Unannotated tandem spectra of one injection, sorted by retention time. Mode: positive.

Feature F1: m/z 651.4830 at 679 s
87.045,32 99.081,23 108.087,74 117.092,58 137.108,35
157.121,30 166.129,33 175.132,51 233.176,41 337.106,100
338.108,26 389.251,26 447.293,30 505.339,23

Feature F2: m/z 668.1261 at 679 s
117.091,10 380.247,9 389.251,13 409.268,11 438.289,11
438.791,6 447.293,15 467.310,11 496.332,9 505.335,12
525.351,7 563.377,11 621.418,13 668.125,100

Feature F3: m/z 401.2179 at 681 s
147.117,23 191.145,27 230.065,12 246.092,13 248.071,31
264.101,29 266.099,14 271.104,18 344.665,16 352.680,100
353.179,31 353.678,45 354.681,13 399.310,73

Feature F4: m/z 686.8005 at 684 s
115.076,6 117.091,8 174.071,10 389.251,8 409.266,7
438.290,6 447.290,6 467.310,7 496.338,8 505.333,8
561.361,6 563.370,8 679.457,7 686.803,100

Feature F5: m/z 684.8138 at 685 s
115.075,65 117.091,91 175.132,58 389.250,63 409.268,64
445.280,59 447.290,100 467.307,62 496.328,64 503.324,58
505.333,69 563.375,75 621.419,92 679.458,81

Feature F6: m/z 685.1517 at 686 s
117.092,74 387.235,58 389.249,77 409.267,67 438.287,87
445.279,60 447.293,100 467.311,75 496.331,59 503.322,60
505.332,90 563.377,90 621.417,79 679.459,94

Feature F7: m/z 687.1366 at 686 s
115.076,7 117.092,6 389.251,9 409.267,7 438.289,10
445.276,7 447.293,13 496.332,6 505.333,10 563.378,9
621.415,9 679.458,9 685.434,6 687.138,100

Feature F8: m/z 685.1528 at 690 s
117.091,76 175.134,55 380.247,48 389.252,77 409.268,82
438.290,77 438.791,48 447.292,100 467.309,70 496.332,56
505.335,69 563.375,72 621.421,74 679.460,99

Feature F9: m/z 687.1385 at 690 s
117.091,5 380.247,5 389.250,7 409.268,7 438.290,7
447.292,10 467.309,7 496.328,5 505.336,9 525.353,5
563.377,7 621.418,7 679.460,9 687.139,100

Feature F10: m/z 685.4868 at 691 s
117.091,70 175.134,47 380.245,50 389.250,72 409.268,79
438.289,71 447.294,100 467.311,56 496.331,61 505.335,83
525.352,43 563.377,65 621.419,73 679.459,82

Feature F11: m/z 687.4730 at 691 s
117.091,7 380.246,8 389.251,9 409.268,13 438.290,13
438.790,7 447.294,13 467.311,11 496.331,10 505.334,10
563.376,10 621.419,11 679.458,12 687.473,100

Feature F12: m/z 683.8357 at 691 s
117.091,68 175.134,54 380.245,56 389.251,72 409.267,70
438.288,76 447.293,100 467.311,72 467.812,40 496.332,60
505.335,74 563.375,54 621.420,79 679.460,79

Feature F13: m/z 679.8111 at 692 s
117.091,26 175.134,18 337.105,49 365.136,100 366.140,23
389.250,23 409.264,27 438.291,22 447.292,36 467.310,22
496.330,20 505.334,22 563.377,22 621.415,18

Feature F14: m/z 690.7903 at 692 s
174.072,3 232.113,3 249.064,4 261.136,3 679.454,3
686.803,10 687.138,99 687.472,100 687.807,61 688.142,22
688.474,6

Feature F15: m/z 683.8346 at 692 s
117.091,56 175.133,48 380.247,51 389.250,76 409.268,70
438.288,74 447.292,100 467.308,69 496.329,56 505.335,78
525.351,43 563.376,66 621.419,73 679.460,91

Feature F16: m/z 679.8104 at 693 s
117.091,38 175.133,28 337.106,50 365.136,100 380.246,27
389.252,42 409.268,29 438.290,29 447.294,46 467.310,26
496.332,21 505.335,37 563.379,30 621.419,25

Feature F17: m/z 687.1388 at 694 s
117.091,4 175.133,4 380.247,5 389.252,6 409.268,7
438.289,7 447.294,8 467.312,6 496.332,5 505.334,6
563.376,6 621.419,7 679.461,8 687.139,100

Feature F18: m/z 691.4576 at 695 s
174.072,9 203.092,10 232.114,12 247.049,9 249.061,9
563.378,10 621.422,9 679.463,14 687.474,20 687.808,100
688.142,71 688.474,37 688.814,8 691.464,10

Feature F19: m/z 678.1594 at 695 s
117.092,28 175.133,25 337.105,39 365.136,100 380.248,26
389.251,25 409.268,27 438.289,36 447.293,34 467.310,31
496.332,29 505.334,27 525.353,21 621.418,23

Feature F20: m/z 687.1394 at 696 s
117.091,5 380.247,5 389.251,6 409.269,6 438.288,7
447.292,7 467.309,6 496.333,6 505.334,7 525.352,4
563.377,5 621.420,6 679.461,7 687.139,100

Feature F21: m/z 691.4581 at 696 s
174.073,10 209.032,9 232.115,9 249.062,10 261.136,8
481.230,8 505.335,10 621.417,8 679.461,15 687.472,20
687.807,100 688.142,73 688.476,36 691.464,10

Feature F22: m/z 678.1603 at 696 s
117.091,48 175.133,28 337.106,51 365.137,100 380.244,23
389.252,39 409.268,41 438.289,34 438.793,25 447.292,50
467.311,37 496.331,32 505.333,42 621.418,23

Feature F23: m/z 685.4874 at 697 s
117.092,64 175.133,45 380.247,61 389.251,75 409.268,63
438.288,78 447.293,100 467.312,71 496.332,70 505.334,80
525.353,45 563.377,76 621.420,75 679.462,91

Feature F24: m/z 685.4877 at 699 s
117.091,68 175.134,42 380.247,57 389.252,72 409.268,77
438.289,75 447.292,100 467.310,77 496.332,54 505.335,81
525.352,41 563.378,78 621.419,81 679.461,97

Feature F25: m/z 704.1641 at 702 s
115.076,11 117.090,8 203.092,7 290.153,8 365.136,100
366.141,16 387.237,7 389.251,9 437.280,7 445.277,12
447.291,11 505.329,8 563.373,7 679.457,9

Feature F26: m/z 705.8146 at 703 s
115.075,8 117.093,7 365.136,87 366.139,13 409.269,7
438.288,8 445.279,9 447.290,8 467.307,8 496.330,9
525.349,6 563.375,6 621.414,7 705.813,100

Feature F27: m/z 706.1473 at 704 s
115.076,6 365.135,71 366.141,14 409.268,6 438.289,8
447.294,7 467.816,5 496.334,6 505.335,7 621.418,6
679.464,8 686.801,5 687.134,5 706.150,100

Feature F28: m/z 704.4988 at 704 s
115.076,11 175.135,10 365.137,100 366.140,14 389.250,11
409.268,13 437.279,10 438.288,11 445.277,13 447.295,18
467.310,10 505.331,11 621.415,11 679.464,13

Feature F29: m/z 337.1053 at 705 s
109.100,3 115.966,5 133.975,4 335.181,11 335.227,3
337.104,100

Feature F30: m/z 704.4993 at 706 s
115.075,11 117.091,15 175.133,12 365.136,100 389.252,13
409.265,17 438.288,12 447.291,13 467.309,13 505.335,14
525.352,11 563.374,11 621.415,16 679.459,16

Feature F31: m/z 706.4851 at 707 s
117.092,4 365.136,32 366.140,6 380.244,5 389.252,4
409.267,7 438.288,8 447.293,6 467.311,7 496.331,6
505.335,7 621.419,7 679.459,7 706.486,100

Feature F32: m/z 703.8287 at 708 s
117.091,30 365.135,100 371.242,24 389.250,39 409.268,41
438.288,46 447.294,41 467.310,48 496.330,42 505.334,37
525.350,27 563.377,30 621.423,32 679.462,31

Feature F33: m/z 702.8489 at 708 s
117.092,42 175.134,38 365.137,100 380.249,35 389.251,57
409.265,44 438.287,50 447.293,62 467.310,72 496.331,50
505.334,51 563.377,56 621.417,47 679.459,63

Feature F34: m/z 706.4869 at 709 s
117.091,5 365.136,21 366.140,5 389.250,6 409.268,6
438.290,8 447.291,7 467.309,6 496.331,6 505.335,5
563.380,5 621.419,6 679.460,6 706.487,100

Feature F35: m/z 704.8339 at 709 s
117.091,31 365.136,100 380.247,22 389.253,28 409.269,26
438.289,32 447.294,32 467.309,31 496.331,24 505.336,29
525.353,22 563.375,27 621.418,27 679.458,38

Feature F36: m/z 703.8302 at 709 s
117.091,39 365.136,100 380.245,35 389.251,40 409.267,47
438.290,58 447.293,48 467.309,44 496.331,39 505.334,44
525.349,37 563.374,31 621.417,40 679.459,39

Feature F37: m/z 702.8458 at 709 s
117.091,67 175.133,74 365.137,100 389.251,73 409.267,89
438.289,80 447.292,97 467.310,85 496.330,69 505.334,81
525.354,64 563.375,67 621.421,74 679.460,82

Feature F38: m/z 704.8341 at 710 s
117.091,31 365.137,100 380.248,31 389.250,36 409.269,44
438.291,43 447.292,46 467.310,43 496.330,40 505.336,35
525.351,29 563.376,38 621.418,42 679.459,40

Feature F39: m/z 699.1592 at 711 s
117.091,95 380.247,60 389.252,84 409.266,83 438.291,88
447.291,100 467.307,75 496.331,81 505.335,81 525.351,58
563.378,63 621.417,59 679.461,65 696.131,59

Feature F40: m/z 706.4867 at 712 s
117.091,4 365.137,10 380.247,4 389.252,5 409.268,5
438.289,6 447.294,7 467.310,6 496.329,5 505.335,5
525.350,4 621.420,5 679.460,6 706.486,100

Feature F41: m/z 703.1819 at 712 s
117.092,75 175.133,64 365.136,83 380.247,73 389.250,65
409.268,85 438.288,100 447.293,98 467.310,95 496.330,81
505.336,80 563.376,72 621.417,74 679.460,82

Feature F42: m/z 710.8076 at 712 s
174.072,5 365.137,44 366.139,15 447.293,3 621.422,4
679.461,4 706.477,4 706.822,20 707.154,100 707.491,57
707.825,25 708.160,8 708.492,4 710.813,9

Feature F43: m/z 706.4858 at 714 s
117.091,4 365.136,8 380.247,4 389.251,4 409.268,5
438.288,6 447.293,6 467.310,6 496.332,5 505.333,5
563.376,4 621.421,4 679.461,5 706.486,100

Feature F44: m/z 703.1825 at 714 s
117.091,72 380.247,70 389.250,74 409.268,93 438.289,98
438.791,58 447.292,100 467.311,97 496.331,81 505.335,83
525.350,67 563.375,77 621.418,83 679.461,94

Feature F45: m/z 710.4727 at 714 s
365.136,24 366.141,6 706.486,13 706.820,100 707.154,86
707.488,42 707.826,13 708.157,6

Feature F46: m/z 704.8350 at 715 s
117.092,65 365.137,94 380.247,55 389.251,77 409.269,92
438.289,89 447.293,95 467.310,98 496.331,67 505.335,82
525.352,65 563.376,77 621.419,76 679.461,100

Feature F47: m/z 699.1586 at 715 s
117.091,73 175.134,64 380.248,68 389.252,62 409.269,80
438.289,86 447.293,100 467.310,82 496.332,66 505.336,73
525.353,53 563.377,71 621.417,60 679.461,54

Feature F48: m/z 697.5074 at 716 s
117.091,75 175.133,66 380.248,54 389.253,55 409.269,75
438.290,100 438.790,46 447.296,87 467.312,85 496.331,62
505.335,59 525.352,49 563.376,48 679.462,49

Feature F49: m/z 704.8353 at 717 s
117.091,60 365.137,77 380.247,63 389.252,73 409.268,86
438.290,91 447.293,100 467.310,94 496.331,80 505.335,84
525.352,63 563.377,67 621.420,78 679.462,91

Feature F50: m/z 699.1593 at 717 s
117.092,71 175.133,61 380.247,49 389.251,67 409.268,72
438.290,85 447.294,100 467.312,93 496.332,71 505.336,70
525.352,48 563.378,64 621.420,54 679.462,60

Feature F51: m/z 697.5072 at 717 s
117.091,72 175.133,53 380.247,60 389.251,52 409.267,88
438.291,100 447.294,95 467.311,88 496.333,76 496.835,48
505.336,55 525.353,59 621.419,47 679.460,56

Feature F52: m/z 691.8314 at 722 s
87.044,51 108.086,100 115.075,33 117.091,92 137.108,44
157.123,48 166.128,32 175.133,81 233.175,42 389.249,43
447.293,50 505.336,54 563.374,45 679.464,37

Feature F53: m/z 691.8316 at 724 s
87.045,33 108.086,100 115.075,47 117.091,94 137.108,39
157.123,38 166.128,32 175.134,92 233.175,39 389.252,39
447.295,40 505.335,40 563.378,39 679.461,32

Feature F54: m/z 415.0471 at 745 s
105.035,34 106.039,3 149.060,100 150.063,8 150.984,11
168.993,7 195.010,10 212.983,9 230.994,3 238.999,23
257.011,3 265.017,7 283.027,27 284.031,3

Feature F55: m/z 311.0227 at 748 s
105.034,100 106.037,6 132.973,7 149.061,67 150.984,48
168.994,19 174.903,7 192.912,6 194.975,7 195.011,22
212.985,37 230.995,11 239.001,17 283.025,14

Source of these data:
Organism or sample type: Homo sapiens
Mass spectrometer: maXis
Study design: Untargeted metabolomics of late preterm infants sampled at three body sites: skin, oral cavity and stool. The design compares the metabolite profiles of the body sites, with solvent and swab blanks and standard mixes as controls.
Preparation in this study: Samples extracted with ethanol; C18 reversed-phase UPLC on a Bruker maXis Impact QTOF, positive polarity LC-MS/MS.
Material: oral cavity swab
Clinical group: healthy late preterm infant
Method: C18 RP-UPLC maXis Impact positive mode
Repository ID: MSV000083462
